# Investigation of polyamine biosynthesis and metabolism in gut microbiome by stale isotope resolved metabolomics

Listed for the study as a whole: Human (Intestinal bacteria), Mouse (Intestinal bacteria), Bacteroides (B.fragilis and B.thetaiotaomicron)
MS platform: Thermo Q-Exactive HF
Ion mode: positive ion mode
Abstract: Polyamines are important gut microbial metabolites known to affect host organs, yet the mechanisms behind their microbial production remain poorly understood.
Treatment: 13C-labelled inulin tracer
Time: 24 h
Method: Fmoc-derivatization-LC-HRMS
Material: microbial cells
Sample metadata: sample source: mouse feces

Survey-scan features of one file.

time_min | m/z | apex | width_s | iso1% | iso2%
5.83 | 195.080 | 1.4e6 | 5 | - | -
5.83 | 87.045 | 5.8e5 | 12 | - | -
5.84 | 707.375 | 3.1e6 | 5 | 43 | -
5.84 | 485.308 | 1.3e6 | 5 | 26 | 6
5.84 | 165.070 | 8.5e5 | 5 | 19 | -
5.84 | 596.307 | 6.4e5 | 5 | 34 | -
5.84 | 149.045 | 5.3e5 | 3 | - | -
5.84 | 192.102 | 1.2e6 | 6 | - | -
5.86 | 353.197 | 1.0e6 | 5 | 27 | -
5.86 | 137.060 | 7.0e5 | 238 | - | -
5.86 | 91.039 | 1.8e6 | 5 | - | -
5.86 | 139.112 | 1.7e6 | 34 | - | -
5.87 | 441.201 | 1.0e6 | 5 | 27 | -
5.88 | 136.021 | 1.9e6 | 22 | - | -
5.88 | 101.096 | 1.6e6 | 3 | - | -
5.88 | 555.281 | 1.3e6 | 6 | 30 | 5
5.89 | 434.699 | 1.0e6 | 5 | 52 | -
5.89 | 197.165 | 8.0e5 | 6 | 18 | -
5.89 | 868.389 | 6.8e5 | 5 | - | -
5.89 | 114.091 | 3.0e6 | 2 | - | -
5.89 | 205.133 | 6.0e5 | 6 | - | -
5.90 | 81.070 | 2.5e6 | 8 | - | -
5.90 | 178.122 | 6.4e5 | 5 | - | -
5.90 | 309.133 | 5.0e5 | 7 | - | -
5.90 | 102.128 | 1.8e6 | 22 | - | -
5.90 | 101.096 | 1.6e6 | 2 | - | -
5.90 | 130.086 | 6.9e5 | 5 | - | -
5.90 | 191.102 | 5.1e5 | 5 | 12 | -
5.91 | 85.065 | 9.6e5 | 18 | - | -
5.91 | 499.207 | 5.3e5 | 6 | 40 | -
5.92 | 532.244 | 9.7e5 | 7 | 36 | -
5.92 | 102.092 | 7.8e5 | 66 | - | -
5.92 | 149.045 | 5.8e5 | 11 | - | -
5.92 | 737.353 | 5.5e5 | 5 | 52 | 36
5.92 | 178.077 | 1.6e6 | 5 | - | -
5.92 | 391.162 | 1.3e6 | 6 | 27 | -
5.92 | 224.128 | 9.1e5 | 124 | - | -
5.92 | 690.291 | 6.9e5 | 5 | - | -
5.93 | 246.242 | 1.7e6 | 5 | - | -
5.93 | 130.154 | 1.3e6 | 8 | - | -
5.93 | 83.086 | 6.6e5 | 20 | - | -
5.95 | 114.091 | 3.0e6 | 1 | - | -
5.95 | 120.024 | 7.0e5 | 38 | - | -
5.95 | 87.045 | 6.2e5 | 15 | - | -
5.96 | 130.123 | 7.4e5 | 9 | - | -
5.97 | 202.216 | 2.0e6 | 5 | 13 | -
5.97 | 101.096 | 1.6e6 | 2 | - | -
5.98 | 81.070 | 2.3e6 | 9 | - | -
5.98 | 114.092 | 2.9e6 | 2 | - | -
5.98 | 130.154 | 1.3e6 | 12 | - | -
5.98 | 208.133 | 5.0e5 | 5 | - | -
6.00 | 748.410 | 6.1e5 | 7 | - | -
6.01 | 525.339 | 7.1e5 | 8 | - | -
6.01 | 378.144 | 6.7e5 | 6 | 32 | -
6.01 | 238.086 | 2.5e6 | 5 | 16 | -
6.01 | 101.096 | 1.5e6 | 3 | - | -
6.01 | 131.156 | 7.5e5 | 13 | - | -
6.02 | 290.269 | 7.3e5 | 6 | 20 | -
6.02 | 114.092 | 2.8e6 | 2 | - | -
6.02 | 102.128 | 1.8e6 | 2 | - | -
6.03 | 136.021 | 2.1e6 | 6 | - | -
6.03 | 116.053 | 1.6e6 | 3 | - | -
6.03 | 747.406 | 1.4e6 | 8 | - | -
6.03 | 80.050 | 1.3e6 | 10 | - | -
6.03 | 130.123 | 6.6e5 | 5 | - | -
6.03 | 88.076 | 6.0e5 | 101 | - | -
6.04 | 679.870 | 2.0e6 | 8 | 75 | -
6.04 | 212.164 | 1.0e6 | 7 | 14 | -
6.04 | 485.081 | 5.8e5 | 8 | 29 | -
6.05 | 262.237 | 5.8e5 | 5 | 20 | -
6.05 | 88.113 | 1.3e6 | 36 | - | -
6.07 | 114.091 | 2.9e6 | 3 | - | -
6.07 | 101.096 | 1.6e6 | 4 | - | -
6.07 | 139.112 | 1.6e6 | 5 | - | -
6.08 | 130.154 | 1.3e6 | 4 | - | -
6.08 | 619.287 | 6.9e5 | 5 | 36 | -
6.09 | 85.065 | 9.8e5 | 20 | - | -
6.10 | 130.154 | 1.4e6 | 7 | - | -
6.10 | 197.165 | 6.7e5 | 5 | 13 | -
6.10 | 95.086 | 6.6e5 | 19 | - | -
6.10 | 464.709 | 5.6e5 | 5 | 58 | -
6.10 | 149.045 | 5.5e5 | 3 | - | -
6.10 | 484.207 | 7.9e5 | 13 | - | -
6.11 | 79.055 | 1.8e6 | 11 | - | -
6.12 | 114.092 | 2.8e6 | 4 | - | -
6.12 | 498.223 | 6.8e5 | 6 | 35 | 8
6.12 | 576.183 | 5.6e5 | 9 | - | -
6.13 | 81.070 | 2.3e6 | 7 | - | -
6.14 | 344.095 | 2.4e6 | 5 | 18 | 5
6.15 | 130.199 | 5.0e5 | 6 | 6 | -
6.16 | 130.154 | 1.4e6 | 7 | - | -
6.16 | 87.081 | 8.3e5 | 16 | 5 | -
6.16 | 87.045 | 6.3e5 | 28 | - | -
6.16 | 102.128 | 1.9e6 | 12 | - | -
6.17 | 493.720 | 1.1e6 | 5 | 56 | -
6.17 | 129.127 | 7.8e5 | 3 | 11 | -
6.17 | 104.050 | 3.3e6 | 3 | - | -
6.17 | 101.096 | 1.6e6 | 2 | - | -
6.17 | 149.045 | 5.8e5 | 7 | - | -
6.18 | 91.039 | 1.7e6 | 3 | - | -
